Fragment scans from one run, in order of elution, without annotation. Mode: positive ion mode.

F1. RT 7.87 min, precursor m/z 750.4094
| m/e | intensity |
| :-: | :-: |
| 709.3834 | 100 |
| 711.3815 | 53 |
| 710.3860 | 44 |
| 712.3858 | 23 |
| 713.3845 | 4 |
| 693.3512 | 3 |

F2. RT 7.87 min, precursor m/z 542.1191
| m/e | intensity |
| :-: | :-: |
| 542.1169 | 100 |
| 256.2476 | 17 |
| 540.5354 | 12 |
| 311.2796 | 11 |
| 284.2843 | 11 |
| 301.0467 | 11 |
| 302.0471 | 10 |
| 300.0513 | 8 |
| 283.2607 | 5 |
| 312.2854 | 5 |
| 274.2596 | 5 |
| 167.0304 | 4 |
| 348.9633 | 4 |
| 299.0495 | 4 |
| 257.2451 | 4 |
| 283.0374 | 3 |
| 241.0735 | 3 |

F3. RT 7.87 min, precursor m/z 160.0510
| m/e | intensity |
| :-: | :-: |
| 130.0359 | 100 |
| 160.0499 | 37 |
| 143.0446 | 35 |
| 117.0265 | 28 |
| 115.0231 | 18 |
| 132.0521 | 13 |
| 142.0376 | 5 |
| 118.0320 | 5 |

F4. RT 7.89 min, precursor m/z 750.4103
| m/e | intensity |
| :-: | :-: |
| 709.3824 | 100 |
| 711.3809 | 64 |
| 710.3862 | 52 |
| 712.3839 | 19 |
| 693.3561 | 4 |
| 713.3854 | 4 |

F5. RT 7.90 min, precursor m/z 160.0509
| m/e | intensity |
| :-: | :-: |
| 130.0363 | 100 |
| 143.0470 | 39 |
| 160.0507 | 32 |
| 132.0520 | 17 |
| 115.0231 | 15 |
| 117.0255 | 14 |
| 142.0387 | 13 |

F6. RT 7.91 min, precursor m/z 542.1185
| m/e | intensity |
| :-: | :-: |
| 542.1198 | 100 |
| 540.5308 | 42 |
| 311.2812 | 28 |
| 256.2502 | 23 |
| 284.2823 | 14 |
| 283.2476 | 13 |
| 301.0442 | 12 |
| 312.2847 | 7 |
| 300.0508 | 7 |
| 302.0507 | 6 |
| 80.9089 | 6 |
| 167.0326 | 5 |
| 371.1460 | 5 |
| 225.0237 | 5 |

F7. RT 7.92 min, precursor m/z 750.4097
| m/e | intensity |
| :-: | :-: |
| 709.3828 | 100 |
| 711.3818 | 51 |
| 710.3856 | 46 |
| 712.3826 | 19 |
| 713.3889 | 3 |
| 693.3488 | 3 |

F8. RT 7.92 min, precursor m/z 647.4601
| m/e | intensity |
| :-: | :-: |
| 647.4564 | 100 |
| 347.1680 | 25 |
| 441.2855 | 15 |
| 147.0909 | 8 |
| 591.3947 | 6 |
| 348.1691 | 6 |
| 608.4177 | 6 |
| 291.1012 | 5 |
| 442.2936 | 4 |
| 403.2361 | 4 |
| 197.0605 | 3 |
| 592.4145 | 3 |
| 437.1859 | 3 |
| 585.5283 | 3 |

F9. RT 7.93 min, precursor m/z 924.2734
| m/e | intensity |
| :-: | :-: |
| 355.0606 | 100 |
| 371.0920 | 43 |
| 359.0187 | 42 |
| 356.0605 | 38 |
| 299.0493 | 34 |
| 429.0818 | 32 |
| 357.0575 | 25 |
| 445.1181 | 17 |
| 372.0944 | 16 |
| 223.0448 | 16 |
| 284.9965 | 14 |
| 430.0823 | 14 |
| 373.0861 | 12 |
| 360.0211 | 9 |
| 341.0088 | 9 |
| 431.0820 | 8 |
| 239.0769 | 8 |
| 281.0376 | 8 |

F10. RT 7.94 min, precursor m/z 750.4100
| m/e | intensity |
| :-: | :-: |
| 709.3826 | 100 |
| 711.3837 | 54 |
| 710.3862 | 52 |
| 712.3841 | 23 |
| 713.3845 | 4 |
| 693.3525 | 2 |
| 695.3574 | 2 |

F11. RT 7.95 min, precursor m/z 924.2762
| m/e | intensity |
| :-: | :-: |
| 355.0601 | 100 |
| 371.0926 | 43 |
| 429.0825 | 35 |
| 299.0491 | 34 |
| 359.0186 | 32 |
| 356.0618 | 27 |
| 357.0576 | 22 |
| 372.0922 | 16 |
| 223.0444 | 15 |
| 284.9977 | 15 |
| 430.0826 | 13 |
| 445.1142 | 13 |
| 373.0882 | 9 |
| 431.0800 | 8 |
| 300.0493 | 8 |
| 360.0194 | 8 |
| 297.0698 | 8 |
| 281.0363 | 7 |

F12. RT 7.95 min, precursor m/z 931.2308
| m/e | intensity |
| :-: | :-: |
| 929.2311 | 100 |
| 931.2307 | 70 |
| 357.0587 | 17 |
| 356.0621 | 12 |
| 355.0606 | 11 |
| 373.0894 | 10 |
| 358.0613 | 8 |
| 361.0185 | 7 |
| 359.0213 | 7 |
| 299.0459 | 6 |
| 301.0472 | 5 |
| 431.0791 | 5 |
| 372.0892 | 5 |
| 432.0765 | 5 |
| 371.0921 | 4 |
| 360.0184 | 4 |
| 223.0483 | 4 |
| 300.0474 | 4 |

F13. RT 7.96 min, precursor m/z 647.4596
| m/e | intensity |
| :-: | :-: |
| 647.4589 | 100 |
| 441.2831 | 18 |
| 347.1670 | 13 |
| 291.1017 | 8 |
| 147.0883 | 5 |
| 442.2834 | 5 |
| 403.2375 | 4 |
| 591.3958 | 4 |
| 348.1684 | 3 |
| 385.2222 | 3 |
| 645.4397 | 3 |
| 608.4154 | 3 |
| 189.1399 | 3 |
| 609.4296 | 3 |
| 235.0374 | 2 |
| 404.2393 | 2 |
| 423.2022 | 2 |
| 645.5665 | 2 |

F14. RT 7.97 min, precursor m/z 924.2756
| m/e | intensity |
| :-: | :-: |
| 355.0607 | 100 |
| 371.0925 | 45 |
| 359.0196 | 43 |
| 356.0604 | 38 |
| 299.0492 | 36 |
| 429.0814 | 32 |
| 284.9961 | 21 |
| 357.0581 | 20 |
| 223.0453 | 17 |
| 372.0934 | 14 |
| 430.0844 | 14 |
| 445.1145 | 14 |
| 360.0195 | 12 |
| 341.0056 | 10 |
| 373.0846 | 10 |
| 300.0500 | 9 |
| 431.0792 | 8 |
| 297.0691 | 7 |

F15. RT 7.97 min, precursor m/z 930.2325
| m/e | intensity |
| :-: | :-: |
| 930.2310 | 100 |
| 357.0598 | 44 |
| 355.0591 | 40 |
| 356.0604 | 28 |
| 359.0185 | 18 |
| 299.0488 | 14 |
| 373.0902 | 14 |
| 371.0945 | 13 |
| 431.0785 | 13 |
| 360.0205 | 12 |
| 284.9955 | 12 |
| 361.0173 | 12 |
| 372.0929 | 12 |
| 223.0457 | 11 |
| 358.0603 | 11 |
| 430.0817 | 10 |
| 429.0796 | 9 |
| 300.0542 | 9 |

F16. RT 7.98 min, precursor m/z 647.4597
| m/e | intensity |
| :-: | :-: |
| 647.4589 | 100 |
| 441.2867 | 18 |
| 347.1679 | 14 |
| 348.1684 | 6 |
| 291.1014 | 6 |
| 591.3951 | 6 |
| 442.2878 | 5 |
| 645.5214 | 4 |
| 235.0322 | 3 |
| 403.2379 | 2 |
| 189.1415 | 2 |

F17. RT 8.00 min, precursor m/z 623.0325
| m/e | intensity |
| :-: | :-: |
| 540.0037 | 100 |
| 623.0326 | 89 |
| 477.9850 | 39 |
| 558.0144 | 33 |
| 475.9896 | 24 |
| 393.9632 | 22 |
| 455.9827 | 21 |
| 413.9699 | 18 |
| 415.9654 | 17 |
| 331.9429 | 11 |
| 541.0054 | 10 |
| 351.9493 | 8 |
| 287.9353 | 7 |
| 289.9333 | 6 |
| 290.9157 | 6 |
| 457.9765 | 5 |
| 353.9458 | 5 |
| 373.9585 | 5 |

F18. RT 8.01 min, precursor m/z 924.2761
| m/e | intensity |
| :-: | :-: |
| 355.0600 | 100 |
| 371.0922 | 40 |
| 359.0190 | 38 |
| 429.0820 | 34 |
| 356.0609 | 33 |
| 299.0492 | 32 |
| 223.0450 | 18 |
| 284.9962 | 15 |
| 445.1143 | 15 |
| 372.0933 | 15 |
| 357.0580 | 15 |
| 430.0825 | 13 |
| 360.0188 | 10 |
| 341.0061 | 8 |
| 373.0809 | 8 |
| 281.0363 | 8 |
| 300.0492 | 7 |
| 431.0812 | 7 |

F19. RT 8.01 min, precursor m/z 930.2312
| m/e | intensity |
| :-: | :-: |
| 930.2313 | 100 |
| 355.0599 | 51 |
| 357.0569 | 43 |
| 356.0604 | 33 |
| 299.0490 | 21 |
| 431.0795 | 19 |
| 373.0907 | 17 |
| 359.0194 | 17 |
| 371.0918 | 17 |
| 360.0195 | 15 |
| 361.0169 | 15 |
| 372.0930 | 13 |
| 358.0584 | 13 |
| 223.0455 | 13 |
| 430.0836 | 12 |
| 429.0811 | 12 |
| 300.0486 | 11 |
| 301.0492 | 10 |

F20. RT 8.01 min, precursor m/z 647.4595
| m/e | intensity |
| :-: | :-: |
| 647.4588 | 100 |
| 441.2874 | 22 |
| 347.1647 | 17 |
| 291.0977 | 9 |
| 147.0892 | 7 |
| 591.3872 | 5 |
| 645.4901 | 5 |
| 189.1430 | 4 |
| 442.2921 | 3 |
| 184.8629 | 3 |

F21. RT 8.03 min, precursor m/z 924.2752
| m/e | intensity |
| :-: | :-: |
| 355.0602 | 100 |
| 371.0925 | 40 |
| 359.0195 | 35 |
| 356.0615 | 33 |
| 429.0826 | 32 |
| 299.0492 | 32 |
| 357.0581 | 23 |
| 223.0452 | 19 |
| 372.0929 | 16 |
| 284.9955 | 16 |
| 360.0197 | 14 |
| 445.1146 | 14 |
| 430.0844 | 14 |
| 297.0684 | 10 |
| 431.0802 | 9 |
| 373.0868 | 9 |
| 300.0493 | 9 |
| 361.0174 | 8 |

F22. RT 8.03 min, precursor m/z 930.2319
| m/e | intensity |
| :-: | :-: |
| 930.2322 | 100 |
| 355.0611 | 42 |
| 357.0581 | 37 |
| 356.0608 | 30 |
| 299.0497 | 19 |
| 359.0184 | 15 |
| 431.0807 | 14 |
| 373.0884 | 13 |
| 361.0176 | 13 |
| 358.0604 | 12 |
| 429.0824 | 12 |
| 430.0835 | 11 |
| 372.0921 | 11 |
| 371.0931 | 10 |
| 301.0479 | 10 |
| 360.0192 | 9 |
| 300.0508 | 9 |
| 223.0451 | 9 |

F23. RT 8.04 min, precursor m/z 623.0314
| m/e | intensity |
| :-: | :-: |
| 540.0040 | 100 |
| 623.0313 | 89 |
| 477.9841 | 36 |
| 558.0162 | 35 |
| 475.9894 | 22 |
| 393.9630 | 21 |
| 455.9811 | 20 |
| 413.9700 | 17 |
| 331.9426 | 12 |
| 415.9658 | 12 |
| 541.0067 | 11 |
| 351.9496 | 7 |
| 289.9312 | 6 |
| 457.9770 | 6 |
| 245.9208 | 6 |
| 287.9362 | 5 |
| 269.9209 | 5 |
| 291.9268 | 5 |

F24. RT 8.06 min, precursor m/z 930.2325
| m/e | intensity |
| :-: | :-: |
| 930.2310 | 100 |
| 355.0606 | 42 |
| 357.0580 | 34 |
| 356.0606 | 25 |
| 299.0491 | 16 |
| 361.0168 | 16 |
| 359.0190 | 16 |
| 431.0801 | 15 |
| 360.0215 | 13 |
| 373.0888 | 12 |
| 371.0921 | 11 |
| 372.0927 | 11 |
| 284.9955 | 11 |
| 358.0591 | 11 |
| 223.0452 | 11 |
| 301.0472 | 10 |
| 300.0507 | 10 |
| 429.0809 | 9 |

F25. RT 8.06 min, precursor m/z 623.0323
| m/e | intensity |
| :-: | :-: |
| 540.0043 | 100 |
| 623.0323 | 96 |
| 477.9848 | 45 |
| 558.0149 | 37 |
| 393.9633 | 25 |
| 475.9902 | 22 |
| 413.9687 | 16 |
| 455.9811 | 15 |
| 415.9673 | 12 |
| 289.9303 | 11 |
| 351.9510 | 9 |
| 541.0072 | 9 |
| 331.9454 | 7 |
| 395.9570 | 7 |
| 353.9465 | 6 |
| 457.9810 | 6 |
| 559.0192 | 4 |

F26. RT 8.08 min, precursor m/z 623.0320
| m/e | intensity |
| :-: | :-: |
| 540.0039 | 100 |
| 623.0313 | 100 |
| 558.0155 | 37 |
| 477.9836 | 32 |
| 393.9641 | 24 |
| 455.9821 | 23 |
| 475.9894 | 19 |
| 415.9656 | 17 |
| 413.9695 | 13 |
| 331.9413 | 12 |
| 351.9503 | 11 |
| 541.0082 | 8 |
| 478.9843 | 6 |
| 125.9623 | 6 |
| 457.9812 | 6 |
| 289.9289 | 6 |
| 395.9620 | 5 |
| 333.9397 | 5 |

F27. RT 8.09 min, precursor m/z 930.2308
| m/e | intensity |
| :-: | :-: |
| 930.2308 | 100 |
| 355.0599 | 40 |
| 357.0583 | 35 |
| 356.0613 | 33 |
| 299.0504 | 16 |
| 358.0561 | 15 |
| 359.0183 | 15 |
| 361.0172 | 15 |
| 431.0817 | 13 |
| 373.0908 | 12 |
| 371.0926 | 11 |
| 372.0920 | 11 |
| 284.9959 | 10 |
| 223.0441 | 10 |
| 360.0204 | 9 |
| 430.0854 | 9 |
| 301.0466 | 9 |
| 429.0828 | 8 |

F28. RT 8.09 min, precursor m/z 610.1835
| m/e | intensity |
| :-: | :-: |
| 355.0594 | 100 |
| 239.0776 | 43 |
| 356.0604 | 43 |
| 299.0488 | 39 |
| 284.9947 | 36 |
| 357.0586 | 21 |
| 221.0663 | 17 |
| 281.0362 | 14 |
| 300.0496 | 14 |
| 149.0187 | 14 |
| 167.0311 | 13 |
| 418.9875 | 12 |
| 266.9851 | 11 |
| 415.0302 | 10 |
| 240.0796 | 10 |
| 285.9981 | 9 |
| 400.9800 | 9 |
| 419.9879 | 8 |

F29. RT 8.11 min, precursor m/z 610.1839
| m/e | intensity |
| :-: | :-: |
| 355.0602 | 100 |
| 239.0775 | 45 |
| 299.0486 | 43 |
| 284.9957 | 42 |
| 356.0609 | 38 |
| 221.0654 | 21 |
| 357.0591 | 21 |
| 167.0312 | 18 |
| 149.0187 | 18 |
| 418.9885 | 15 |
| 300.0497 | 14 |
| 285.9968 | 11 |
| 281.0374 | 11 |
| 266.9841 | 11 |
| 73.0089 | 10 |
| 415.0291 | 10 |
| 240.0784 | 10 |
| 400.9776 | 9 |

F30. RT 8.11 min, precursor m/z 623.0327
| m/e | intensity |
| :-: | :-: |
| 540.0047 | 100 |
| 623.0309 | 83 |
| 477.9861 | 38 |
| 558.0132 | 33 |
| 393.9633 | 21 |
| 475.9902 | 21 |
| 455.9820 | 21 |
| 415.9665 | 17 |
| 413.9688 | 14 |
| 331.9442 | 10 |
| 541.0038 | 8 |
| 351.9495 | 7 |
| 289.9330 | 7 |
| 373.9550 | 5 |
| 478.9814 | 5 |
| 290.9139 | 5 |
| 269.9203 | 4 |
| 287.9375 | 4 |

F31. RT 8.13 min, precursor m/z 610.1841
| m/e | intensity |
| :-: | :-: |
| 355.0602 | 100 |
| 284.9961 | 41 |
| 299.0490 | 41 |
| 239.0777 | 41 |
| 356.0607 | 36 |
| 221.0656 | 20 |
| 357.0580 | 20 |
| 149.0185 | 17 |
| 167.0311 | 16 |
| 418.9893 | 15 |
| 281.0366 | 12 |
| 266.9846 | 12 |
| 285.9968 | 12 |
| 300.0496 | 12 |
| 73.0086 | 11 |
| 240.0782 | 10 |
| 400.9778 | 9 |
| 415.0294 | 9 |

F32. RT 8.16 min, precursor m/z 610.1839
| m/e | intensity |
| :-: | :-: |
| 355.0601 | 100 |
| 299.0489 | 50 |
| 284.9957 | 49 |
| 239.0776 | 45 |
| 356.0606 | 39 |
| 357.0580 | 23 |
| 167.0314 | 22 |
| 221.0655 | 20 |
| 149.0184 | 20 |
| 418.9884 | 17 |
| 266.9843 | 15 |
| 300.0499 | 15 |
| 281.0368 | 14 |
| 285.9965 | 14 |
| 240.0783 | 12 |
| 73.0088 | 12 |
| 400.9778 | 10 |
| 344.9665 | 9 |

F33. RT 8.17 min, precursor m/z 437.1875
| m/e | intensity |
| :-: | :-: |
| 437.1880 | 100 |
| 267.0952 | 17 |
| 435.2125 | 7 |
| 80.9118 | 7 |
| 209.0590 | 5 |

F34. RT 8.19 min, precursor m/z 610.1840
| m/e | intensity |
| :-: | :-: |
| 355.0600 | 100 |
| 284.9957 | 45 |
| 239.0776 | 44 |
| 299.0489 | 43 |
| 356.0606 | 39 |
| 357.0578 | 21 |
| 221.0653 | 19 |
| 149.0184 | 19 |
| 167.0311 | 19 |
| 418.9892 | 15 |
| 266.9839 | 15 |
| 300.0490 | 14 |
| 281.0368 | 13 |
| 285.9958 | 12 |
| 240.0782 | 11 |
| 73.0088 | 10 |
| 415.0292 | 10 |
| 400.9773 | 10 |

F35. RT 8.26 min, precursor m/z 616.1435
| m/e | intensity |
| :-: | :-: |
| 357.0578 | 100 |
| 358.0590 | 96 |
| 356.0608 | 67 |
| 286.9930 | 46 |
| 239.0767 | 41 |
| 301.0460 | 41 |
| 241.0755 | 39 |
| 240.0787 | 39 |
| 359.0565 | 38 |
| 285.9954 | 37 |
| 284.9957 | 33 |
| 355.0601 | 33 |
| 616.1400 | 33 |
| 300.0494 | 31 |
| 299.0484 | 30 |
| 167.0309 | 28 |
| 149.0181 | 25 |
| 302.0475 | 24 |

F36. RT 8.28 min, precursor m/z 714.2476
| m/e | intensity |
| :-: | :-: |
| 105.0372 | 100 |
| 122.0663 | 83 |
| 106.0400 | 10 |
| 123.0696 | 9 |
| 609.3934 | 5 |
| 593.5425 | 4 |
| 184.8630 | 3 |
| 79.0171 | 3 |
| 103.0219 | 3 |
| 615.5420 | 3 |
| 90.9409 | 2 |

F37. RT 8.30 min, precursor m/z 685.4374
| m/e | intensity |
| :-: | :-: |
| 685.4378 | 100 |

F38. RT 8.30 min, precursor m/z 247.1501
| m/e | intensity |
| :-: | :-: |
| 124.0572 | 100 |
| 148.0598 | 20 |
| 107.0283 | 10 |
| 165.0880 | 8 |
| 125.0618 | 6 |
| 149.0623 | 4 |
| 83.0249 | 3 |
| 189.0917 | 2 |

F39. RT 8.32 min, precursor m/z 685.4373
| m/e | intensity |
| :-: | :-: |
| 685.4370 | 100 |

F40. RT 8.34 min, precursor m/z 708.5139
| m/e | intensity |
| :-: | :-: |
| 551.3267 | 100 |
| 607.3908 | 99 |
| 495.2633 | 98 |
| 663.4551 | 69 |
| 496.2642 | 47 |
| 552.3340 | 42 |
| 664.4589 | 37 |
| 608.3972 | 37 |
| 439.1973 | 20 |
| 105.0372 | 11 |
| 609.3983 | 10 |
| 497.2704 | 9 |
| 383.1323 | 8 |
| 665.4708 | 7 |
| 440.2001 | 6 |
| 122.0663 | 6 |
| 553.3314 | 5 |
| 437.1909 | 4 |

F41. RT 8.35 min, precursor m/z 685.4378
| m/e | intensity |
| :-: | :-: |
| 685.4376 | 100 |

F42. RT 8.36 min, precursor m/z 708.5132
| m/e | intensity |
| :-: | :-: |
| 607.3891 | 100 |
| 551.3258 | 98 |
| 495.2638 | 95 |
| 663.4545 | 55 |
| 664.4575 | 45 |
| 552.3312 | 41 |
| 608.3934 | 39 |
| 496.2678 | 27 |
| 439.1956 | 23 |
| 665.4602 | 10 |
| 497.2707 | 8 |
| 553.3366 | 7 |
| 609.4000 | 6 |
| 440.2018 | 4 |
| 423.1772 | 3 |
| 441.2001 | 2 |
| 142.9224 | 2 |
| 659.3333 | 2 |

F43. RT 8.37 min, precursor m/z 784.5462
| m/e | intensity |
| :-: | :-: |
| 122.0666 | 100 |
| 105.0372 | 90 |
| 124.0574 | 60 |
| 607.3936 | 56 |
| 663.4543 | 47 |
| 551.3278 | 47 |
| 495.2619 | 34 |
| 608.3982 | 28 |
| 664.4636 | 28 |
| 552.3331 | 25 |
| 496.2684 | 19 |
| 123.0689 | 14 |
| 439.1908 | 7 |
| 781.1954 | 7 |
| 106.0405 | 7 |
| 782.1888 | 6 |
| 781.4990 | 6 |
| 665.4679 | 4 |

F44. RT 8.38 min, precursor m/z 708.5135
| m/e | intensity |
| :-: | :-: |
| 551.3275 | 100 |
| 495.2611 | 79 |
| 607.3902 | 77 |
| 663.4526 | 46 |
| 552.3314 | 33 |
| 608.3939 | 31 |
| 664.4576 | 29 |
| 496.2638 | 26 |
| 439.1983 | 15 |
| 553.3342 | 9 |
| 609.3962 | 8 |
| 665.4592 | 8 |
| 440.2018 | 5 |
| 497.2714 | 5 |
| 423.1783 | 2 |

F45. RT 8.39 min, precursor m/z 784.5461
| m/e | intensity |
| :-: | :-: |
| 122.0664 | 100 |
| 105.0374 | 93 |
| 551.3255 | 59 |
| 607.3893 | 58 |
| 124.0572 | 53 |
| 663.4529 | 47 |
| 495.2610 | 33 |
| 664.4580 | 28 |
| 608.3959 | 27 |
| 552.3306 | 22 |
| 496.2656 | 15 |
| 123.0690 | 11 |
| 781.2074 | 8 |
| 198.9519 | 8 |
| 782.2073 | 8 |
| 665.4662 | 8 |
| 106.0418 | 7 |
| 439.1962 | 7 |

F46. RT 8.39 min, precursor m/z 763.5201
| m/e | intensity |
| :-: | :-: |
| 101.0380 | 100 |
| 194.9810 | 12 |
| 102.0948 | 10 |
| 551.3334 | 8 |
| 123.0881 | 8 |
| 495.2675 | 8 |
| 102.0406 | 8 |
| 607.4034 | 8 |
| 226.9361 | 7 |
| 216.9007 | 5 |

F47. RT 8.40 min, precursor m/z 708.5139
| m/e | intensity |
| :-: | :-: |
| 551.3281 | 100 |
| 607.3906 | 94 |
| 495.2620 | 93 |
| 663.4551 | 56 |
| 552.3314 | 42 |
| 608.3940 | 42 |
| 496.2669 | 36 |
| 664.4599 | 31 |
| 439.2001 | 21 |
| 553.3297 | 9 |
| 497.2667 | 8 |
| 609.3983 | 7 |
| 665.4611 | 7 |
| 440.2021 | 5 |
| 383.1342 | 2 |

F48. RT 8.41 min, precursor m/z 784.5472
| m/e | intensity |
| :-: | :-: |
| 122.0664 | 100 |
| 105.0371 | 98 |
| 607.3908 | 66 |
| 551.3265 | 61 |
| 124.0575 | 59 |
| 663.4523 | 49 |
| 495.2637 | 45 |
| 608.3917 | 31 |
| 664.4541 | 26 |
| 552.3299 | 24 |
| 496.2657 | 17 |
| 439.1965 | 11 |
| 123.0687 | 10 |
| 106.0386 | 9 |
| 781.2101 | 9 |
| 665.4573 | 6 |
| 781.4988 | 6 |
| 103.0231 | 5 |

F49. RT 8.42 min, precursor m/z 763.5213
| m/e | intensity |
| :-: | :-: |
| 101.0378 | 100 |
| 551.3242 | 11 |
| 495.2603 | 11 |
| 607.3870 | 9 |
| 194.9823 | 7 |
| 552.3339 | 7 |
| 102.0413 | 6 |
| 664.4647 | 4 |

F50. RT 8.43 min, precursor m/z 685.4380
| m/e | intensity |
| :-: | :-: |
| 685.4374 | 100 |

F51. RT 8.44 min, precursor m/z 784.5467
| m/e | intensity |
| :-: | :-: |
| 105.0378 | 100 |
| 122.0666 | 100 |
| 124.0574 | 70 |
| 607.3908 | 58 |
| 551.3267 | 58 |
| 495.2621 | 47 |
| 663.4552 | 41 |
| 608.3947 | 30 |
| 664.4583 | 26 |
| 552.3298 | 24 |
| 496.2612 | 15 |
| 123.0703 | 12 |
| 781.2049 | 10 |
| 198.9543 | 8 |
| 439.2024 | 8 |
| 106.0417 | 8 |
| 782.1996 | 7 |
| 781.5034 | 6 |

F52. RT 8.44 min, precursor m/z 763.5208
| m/e | intensity |
| :-: | :-: |
| 101.0383 | 100 |
| 194.9817 | 13 |
| 607.3851 | 13 |
| 495.2627 | 12 |
| 551.3325 | 10 |
| 226.9346 | 7 |
| 608.3944 | 7 |
| 102.0415 | 6 |
| 216.9060 | 6 |
| 98.0367 | 5 |

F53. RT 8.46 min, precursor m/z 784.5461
| m/e | intensity |
| :-: | :-: |
| 105.0375 | 100 |
| 122.0665 | 93 |
| 551.3270 | 52 |
| 124.0569 | 52 |
| 607.3922 | 46 |
| 495.2621 | 42 |
| 663.4542 | 36 |
| 608.3955 | 22 |
| 664.4560 | 20 |
| 123.0696 | 16 |
| 552.3296 | 16 |
| 496.2669 | 14 |
| 781.2111 | 11 |
| 106.0403 | 8 |
| 439.1980 | 7 |
| 782.2058 | 7 |
| 125.0580 | 7 |
| 103.0221 | 7 |

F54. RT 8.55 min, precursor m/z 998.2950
| m/e | intensity |
| :-: | :-: |
| 355.0605 | 100 |
| 371.0934 | 50 |
| 299.0493 | 36 |
| 359.0199 | 33 |
| 429.0822 | 33 |
| 356.0600 | 32 |
| 357.0581 | 20 |
| 223.0446 | 18 |
| 445.1143 | 15 |
| 372.0915 | 14 |
| 360.0196 | 12 |
| 300.0490 | 11 |
| 430.0855 | 10 |
| 284.9944 | 10 |
| 297.0681 | 10 |
| 373.0834 | 8 |
| 281.0380 | 8 |
| 361.0168 | 8 |

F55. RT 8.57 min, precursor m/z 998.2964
| m/e | intensity |
| :-: | :-: |
| 355.0608 | 100 |
| 371.0927 | 50 |
| 359.0192 | 42 |
| 299.0481 | 42 |
| 429.0818 | 38 |
| 356.0612 | 34 |
| 357.0585 | 25 |
| 372.0910 | 19 |
| 284.9954 | 17 |
| 223.0450 | 16 |
| 430.0830 | 15 |
| 445.1146 | 15 |
| 431.0792 | 11 |
| 360.0224 | 11 |
| 341.0064 | 10 |
| 281.0368 | 10 |
| 300.0489 | 9 |
| 373.0843 | 8 |

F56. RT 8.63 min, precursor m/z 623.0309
| m/e | intensity |
| :-: | :-: |
| 540.0046 | 100 |
| 623.0308 | 87 |
| 558.0184 | 29 |
| 477.9821 | 28 |
| 475.9911 | 23 |
| 393.9628 | 22 |
| 415.9633 | 18 |
| 455.9830 | 16 |
| 413.9686 | 16 |
| 331.9455 | 14 |
| 541.0071 | 13 |
| 351.9503 | 11 |
| 395.9554 | 8 |
| 269.9232 | 7 |
| 290.9150 | 6 |
| 288.9169 | 6 |
| 90.9409 | 6 |
| 373.9554 | 5 |

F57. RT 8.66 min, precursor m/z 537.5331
| m/e | intensity |
| :-: | :-: |
| 282.2657 | 100 |
| 283.2684 | 22 |
| 281.2800 | 19 |
| 299.2921 | 15 |
| 254.2341 | 3 |
| 284.2811 | 3 |
| 90.9435 | 3 |
| 310.3012 | 3 |
| 300.2970 | 3 |

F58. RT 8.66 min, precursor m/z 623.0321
| m/e | intensity |
| :-: | :-: |
| 540.0032 | 100 |
| 623.0314 | 100 |
| 477.9848 | 44 |
| 558.0110 | 34 |
| 393.9656 | 23 |
| 415.9692 | 22 |
| 455.9804 | 21 |
| 413.9677 | 20 |
| 475.9944 | 19 |
| 331.9412 | 18 |
| 351.9514 | 12 |
| 457.9780 | 10 |
| 125.9628 | 10 |
| 541.0035 | 9 |
| 333.9352 | 9 |
| 289.9280 | 9 |
| 269.9180 | 8 |
| 329.9463 | 8 |

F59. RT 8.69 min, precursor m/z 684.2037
| m/e | intensity |
| :-: | :-: |
| 359.0179 | 100 |
| 429.0814 | 49 |
| 355.0609 | 47 |
| 225.0246 | 36 |
| 239.0770 | 36 |
| 360.0189 | 30 |
| 167.0316 | 27 |
| 299.0502 | 27 |
| 341.0082 | 22 |
| 284.9963 | 20 |
| 149.0183 | 20 |
| 430.0840 | 18 |
| 221.0662 | 16 |
| 361.0155 | 14 |
| 223.0479 | 12 |
| 356.0591 | 12 |
| 281.0392 | 11 |
| 431.0833 | 10 |

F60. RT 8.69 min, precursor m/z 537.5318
| m/e | intensity |
| :-: | :-: |
| 282.2658 | 100 |
| 283.2684 | 21 |
| 299.2923 | 18 |
| 281.2830 | 17 |
| 158.9399 | 8 |
| 256.2479 | 6 |
| 311.2805 | 6 |
| 90.9428 | 6 |
| 300.2976 | 4 |
| 284.2736 | 4 |
| 237.0931 | 3 |
| 315.1781 | 3 |
| 535.3149 | 2 |
| 226.9342 | 2 |
| 134.9771 | 2 |
| 336.7930 | 2 |
| 535.2556 | 2 |

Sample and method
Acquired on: impact HD
Run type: pooled QC
Title: Human Skin Microbiome Isolates
